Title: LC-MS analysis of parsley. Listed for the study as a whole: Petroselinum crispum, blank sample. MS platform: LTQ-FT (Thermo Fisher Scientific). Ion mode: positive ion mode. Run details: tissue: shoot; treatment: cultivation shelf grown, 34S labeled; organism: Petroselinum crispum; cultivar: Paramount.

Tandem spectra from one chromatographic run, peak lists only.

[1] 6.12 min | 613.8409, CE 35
267.9457 [68],
596.2049 [100]

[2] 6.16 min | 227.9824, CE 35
186.9267 [100],
209.2626 [6]

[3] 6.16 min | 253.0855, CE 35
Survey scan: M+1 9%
88.8706 [3],
127.0382 [4],
133.0639 [5],
151.0793 [31],
167.0392 [4],
171.1991 [3],
195.0918 [11],
197.0955 [12],
207.2485 [8],
209.1563 [5],
225.2168 [12],
235.0674 [100]

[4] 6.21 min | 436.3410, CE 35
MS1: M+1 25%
148.9248 [4],
391.0131 [100]

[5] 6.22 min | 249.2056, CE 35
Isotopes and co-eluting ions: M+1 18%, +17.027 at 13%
100.9616 [3],
114.9819 [28],
116.9872 [7],
172.9814 [100],
175.0587 [7],
193.1452 [4],
203.0708 [3],
207.9819 [3],
231.0391 [14]

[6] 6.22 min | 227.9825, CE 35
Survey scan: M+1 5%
186.9091 [100],
210.0443 [3]

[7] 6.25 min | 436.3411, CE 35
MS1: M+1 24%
148.8918 [5],
391.0668 [100],
417.9661 [3],
422.8041 [2]

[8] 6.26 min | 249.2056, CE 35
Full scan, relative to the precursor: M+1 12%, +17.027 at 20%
101.0373 [4],
114.9355 [35],
117.0102 [10],
173.0196 [100],
174.9790 [7],
193.1521 [2],
203.1046 [4],
205.0028 [4],
207.0446 [3],
207.9099 [3],
231.0797 [13]

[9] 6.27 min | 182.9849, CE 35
141.8790 [100],
146.9482 [4],
165.0345 [9]

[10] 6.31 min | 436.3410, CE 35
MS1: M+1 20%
148.8724 [3],
391.0554 [100]

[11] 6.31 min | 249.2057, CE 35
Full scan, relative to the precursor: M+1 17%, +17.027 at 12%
101.0387 [5],
114.9498 [35],
117.0137 [17],
173.0267 [100],
175.0548 [12],
202.9538 [4],
209.0286 [2],
231.0148 [18]

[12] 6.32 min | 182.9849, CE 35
104.9785 [9],
110.9398 [3],
123.0423 [2],
128.9767 [17],
137.0479 [3],
139.0132 [3],
146.9804 [57],
154.9910 [2],
162.0649 [3],
165.0080 [100]
